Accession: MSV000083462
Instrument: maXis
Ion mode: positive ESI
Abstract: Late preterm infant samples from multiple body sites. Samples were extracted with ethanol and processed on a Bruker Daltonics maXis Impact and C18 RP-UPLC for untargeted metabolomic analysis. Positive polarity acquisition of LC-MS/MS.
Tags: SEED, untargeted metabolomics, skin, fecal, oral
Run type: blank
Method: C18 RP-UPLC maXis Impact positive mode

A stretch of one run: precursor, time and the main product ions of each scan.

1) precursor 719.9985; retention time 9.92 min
	719.996[100]
	157.123[9]
	117.092[8]
	175.133[5]
	115.076[4]
	177.121[3]
	87.043[3]
	233.176[3]
	99.082[3]
	409.266[2]
	337.108[2]
	108.085[2]
	716.810[2]
	438.290[2]
	718.484[2]
	525.354[2]
	273.206[1]
	371.243[1]

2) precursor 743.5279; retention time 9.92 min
	741.503[100]
	742.011[67]
	447.291[29]
	186.126[28]
	438.290[27]
	525.350[27]
	117.093[27]
	467.314[26]
	496.329[25]
	467.811[25]
	389.247[24]
	409.268[23]
	175.135[23]
	438.790[22]
	337.109[20]
	554.376[19]
	505.334[19]
	679.454[18]
	157.104[17]
	737.506[17]
	563.373[16]
	99.081[16]
	583.895[15]
	115.077[14]
	233.178[14]
	157.123[14]
	738.503[13]
	313.200[13]
	380.249[13]
	525.853[12]
	448.299[12]
	496.832[11]
	612.417[11]
	409.763[10]
	554.877[10]
	670.954[10]

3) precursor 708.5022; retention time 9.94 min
	365.136[100]
	157.123[50]
	366.139[17]
	215.166[11]
	99.082[10]
	429.282[9]
	117.091[8]
	353.228[5]
	177.119[5]
	371.242[5]
	175.135[5]
	273.205[5]
	367.143[4]
	337.104[4]

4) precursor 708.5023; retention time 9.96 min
	365.136[100]
	157.123[59]
	366.140[20]
	99.081[16]
	158.127[11]
	215.164[9]
	115.075[9]
	233.175[8]
	337.102[7]
	117.092[7]
	295.187[7]
	429.283[6]
	371.241[6]
	175.133[6]
	367.143[5]
	177.118[5]
	353.230[5]
	81.032[4]

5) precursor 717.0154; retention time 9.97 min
	157.122[100]
	175.134[24]
	99.080[18]
	215.167[18]
	115.076[18]
	337.106[17]
	206.142[17]
	233.177[16]
	429.288[13]
	117.091[13]
	158.124[13]
	177.119[11]
	713.980[10]
	235.167[10]
	438.295[9]
	273.199[9]
	487.339[9]
	506.339[9]
	371.238[8]
	643.438[8]
	411.271[8]
	698.476[8]
	295.186[8]
	447.297[8]

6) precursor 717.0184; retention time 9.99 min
	157.124[100]
	99.081[32]
	215.163[26]
	206.142[14]
	233.174[12]
	115.077[12]
	177.117[12]
	371.247[11]
	117.092[9]
	679.451[9]
	487.333[8]
	255.155[8]
	389.252[8]
	365.136[7]
	698.968[7]

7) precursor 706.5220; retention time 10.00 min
	365.137[100]
	157.123[38]
	366.139[14]
	99.083[10]
	115.076[7]
	371.243[7]
	487.325[6]
	215.165[5]
	353.233[5]
	429.287[4]
	175.133[4]

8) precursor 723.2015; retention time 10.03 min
	719.996[100]
	719.495[53]
	720.496[45]
	117.091[22]
	720.998[19]
	175.134[13]
	87.044[11]
	721.496[9]
	115.076[8]
	99.080[7]
	108.087[6]
	157.124[6]

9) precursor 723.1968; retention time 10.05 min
	719.997[100]
	117.091[78]
	720.498[62]
	175.133[55]
	719.489[51]
	115.075[38]
	87.045[30]
	233.174[27]
	720.995[23]
	99.081[20]
	108.087[19]
	291.218[14]
	721.497[14]
	157.123[11]
	337.109[9]
	176.137[8]
	719.922[7]
	155.871[6]
	79.066[6]
	101.097[6]
	719.883[6]
	166.133[6]

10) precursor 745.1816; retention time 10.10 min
	745.181[100]
	438.287[7]
	467.309[6]
	117.091[5]
	447.294[5]
	409.268[5]
	737.502[5]
	380.249[4]
	563.372[4]
	505.336[4]
	99.080[4]
	175.133[4]
	389.246[4]
	621.421[4]
	525.856[4]
	438.798[3]
	233.174[3]
	738.506[3]
	554.374[3]
	157.121[3]
	496.831[3]
	467.808[3]
	313.199[3]
	496.330[3]
	525.349[2]
	679.460[2]
	409.767[2]
	448.300[2]
	371.241[2]
	186.124[2]
	337.110[2]
	108.086[2]
	680.464[2]
	331.206[2]
	115.076[2]
	215.147[2]

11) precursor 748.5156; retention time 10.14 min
	745.180[100]
	745.514[82]
	748.514[78]
	744.847[62]
	745.849[41]
	746.187[15]
	746.514[8]
	157.124[8]

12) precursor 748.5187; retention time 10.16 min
	748.516[100]
	745.181[91]
	745.515[76]
	744.845[57]
	745.849[38]
	746.186[17]
	157.123[8]
	746.519[4]
	117.092[4]

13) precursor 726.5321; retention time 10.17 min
	117.092[100]
	175.134[72]
	108.087[54]
	115.076[38]
	233.176[33]
	99.081[29]
	87.043[24]
	157.123[24]
	137.107[16]
	118.094[14]
	447.295[11]
	291.217[11]
	176.136[11]
	166.130[9]
	621.429[9]
	679.455[8]
	563.373[8]
	389.251[7]
	101.060[7]
	429.289[7]
	101.098[7]
	505.330[7]
	215.164[6]
	195.152[6]
	313.202[6]
	157.101[5]
	158.127[5]
	331.207[5]
	146.111[5]
	186.127[5]
	173.119[5]
	206.139[5]
	215.125[5]
	680.475[5]
	81.071[4]
	159.143[4]

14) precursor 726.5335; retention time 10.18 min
	117.091[100]
	175.133[59]
	157.123[47]
	108.086[44]
	115.076[44]
	99.082[31]
	87.043[30]
	233.177[25]
	137.106[25]
	166.132[20]
	505.330[15]
	563.377[13]
	679.464[11]
	447.298[11]
	621.418[10]
	291.217[10]
	118.096[9]
	371.240[9]
	195.149[9]
	176.136[8]
	59.053[8]
	135.099[8]
	215.162[7]
	97.065[7]
	448.297[7]
	81.031[7]
	224.173[6]
	101.095[6]
	79.064[6]
	429.282[6]
	133.085[6]
	389.256[5]
	487.325[5]
	159.140[5]
	186.126[5]

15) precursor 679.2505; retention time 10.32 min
	365.136[100]
	337.104[47]
	366.141[19]
	338.110[6]

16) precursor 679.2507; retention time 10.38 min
	365.136[100]
	337.105[51]
	366.139[25]
	338.109[9]

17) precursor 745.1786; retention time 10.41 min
	745.180[100]
	438.288[6]
	117.092[6]
	389.253[6]
	175.135[5]
	409.274[5]
	233.175[5]
	679.461[5]
	737.501[5]
	505.345[5]
	525.351[4]
	496.329[4]
	115.074[4]
	467.311[4]
	87.044[4]
	447.292[4]
	554.368[4]
	409.771[3]
	371.244[3]
	467.814[3]
	244.166[3]
	583.395[3]
	186.127[3]
	621.430[3]
	429.276[3]
	380.744[3]
	563.386[3]
	337.110[3]
	622.412[3]
	331.211[3]
	496.831[3]
	496.800[3]
	99.081[2]
	155.081[2]
	380.246[2]
	738.497[2]

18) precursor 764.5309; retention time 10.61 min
	764.529[100]
	438.284[11]
	525.350[10]
	496.332[10]
	737.508[7]
	117.092[7]
	175.133[6]
	563.381[6]
	157.122[6]
	447.289[6]
	554.373[5]
	351.230[5]
	621.427[5]
	622.427[5]
	313.196[5]
	612.914[4]
	409.269[4]
	525.844[4]
	261.136[4]
	467.307[4]
	679.491[4]
	438.783[4]
	680.463[4]
	203.095[4]
	186.124[4]
	583.392[4]
	505.324[4]
	247.041[4]
	554.877[3]
	87.046[3]
	232.112[3]
	233.172[3]
	429.290[3]
	380.747[3]
	267.178[3]
	371.255[3]

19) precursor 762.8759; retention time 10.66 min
	505.332[100]
	117.090[83]
	447.295[81]
	467.309[80]
	389.248[77]
	438.288[71]
	563.375[69]
	525.353[68]
	496.834[66]
	737.493[66]
	175.134[65]
	380.247[64]
	554.379[59]
	409.265[58]
	467.810[58]
	496.332[55]
	679.462[50]
	186.127[48]
	738.515[48]
	215.146[45]
	621.418[43]
	244.169[40]
	525.852[39]
	438.793[38]
	115.074[37]
	760.183[37]
	554.870[36]
	233.178[36]
	429.283[36]
	203.096[35]
	331.211[33]
	381.255[33]
	409.770[30]
	583.894[29]
	342.216[28]
	622.422[28]

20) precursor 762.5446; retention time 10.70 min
	467.313[100]
	496.332[80]
	117.091[67]
	525.353[56]
	505.332[54]
	175.134[53]
	737.503[52]
	679.458[52]
	380.245[51]
	233.173[49]
	438.288[43]
	157.122[41]
	438.791[41]
	467.814[40]
	389.252[38]
	244.167[38]
	409.265[38]
	621.413[36]
	261.136[36]
	99.080[35]
	447.293[34]
	554.373[32]
	496.836[32]
	232.115[30]
	115.074[29]
	525.857[28]
	233.115[27]
	583.894[27]
	612.416[27]
	583.398[26]
	380.748[24]
	554.882[24]
	409.764[23]
	215.141[23]
	563.376[22]
	351.227[22]

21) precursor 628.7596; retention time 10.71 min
	628.762[100]
	261.133[6]
	621.424[5]
	505.337[5]
	286.884[5]
	203.096[5]
	447.279[4]
	389.248[4]
	174.068[4]
	313.207[4]

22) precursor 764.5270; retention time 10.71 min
	764.528[100]
	467.311[14]
	409.267[13]
	438.292[11]
	175.133[9]
	621.417[9]
	496.335[8]
	438.793[7]
	737.495[7]
	203.095[7]
	447.294[7]
	525.859[7]
	679.458[7]
	380.245[7]
	554.370[6]
	505.339[6]
	563.378[6]
	115.076[5]
	233.174[5]
	467.812[5]
	273.188[5]
	117.090[5]
	157.103[5]
	389.253[5]
	157.124[5]
	583.896[4]
	232.114[4]
	525.356[4]
	247.831[4]
	496.834[4]
	564.380[4]
	738.501[4]
	261.142[3]
	612.406[3]
	622.429[3]
	680.458[3]

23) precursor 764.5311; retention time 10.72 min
	764.528[100]
	496.329[15]
	438.289[13]
	117.092[12]
	679.458[11]
	525.351[9]
	389.251[9]
	505.333[9]
	447.297[9]
	175.132[8]
	438.789[8]
	233.173[7]
	467.302[7]
	737.498[7]
	186.121[7]
	554.368[6]
	409.272[6]
	583.393[5]
	563.373[5]
	157.122[5]
	232.112[5]
	564.373[5]
	621.419[5]
	467.814[4]
	261.136[4]
	554.876[4]
	612.415[4]
	331.209[4]
	380.752[4]
	233.110[4]
	380.242[4]
	496.832[4]
	87.045[4]
	99.081[4]
	423.186[4]
	583.900[4]

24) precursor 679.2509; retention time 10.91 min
	365.136[100]
	337.105[52]
	366.141[24]
	338.109[14]

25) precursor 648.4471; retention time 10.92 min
	337.105[100]
	648.443[76]
	338.108[21]
	389.247[5]
	447.298[5]

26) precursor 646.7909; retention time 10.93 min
	337.106[100]
	117.092[20]
	505.336[15]
	389.246[12]
	175.132[11]
	563.383[10]
	447.292[10]
	496.329[8]
	338.106[8]
	203.093[8]
	331.213[8]
	409.271[7]
	467.310[7]
	161.083[7]
	313.197[6]
	343.219[6]
	525.354[6]

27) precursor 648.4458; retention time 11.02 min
	337.105[100]
	648.439[40]
	338.106[10]
	467.310[6]

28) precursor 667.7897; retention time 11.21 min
	667.792[100]
	389.253[9]
	621.418[8]
	175.135[8]
	447.289[8]
	186.128[6]
	117.093[6]
	505.340[6]
	438.791[5]
	409.271[5]
	467.302[5]
	371.245[5]
	429.278[5]
	157.123[4]
	563.393[4]
	583.390[4]
	496.318[4]
	117.960[4]
	233.115[4]

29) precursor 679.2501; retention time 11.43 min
	365.137[100]
	337.105[38]
	366.140[20]
	338.108[12]

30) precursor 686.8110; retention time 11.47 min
	686.804[100]
	438.283[12]
	117.092[10]
	389.250[9]
	467.311[8]
	351.223[7]
	563.380[6]
	505.333[6]
	233.177[6]
	670.953[5]
	621.448[5]
	447.275[5]
	115.963[5]
	679.478[5]
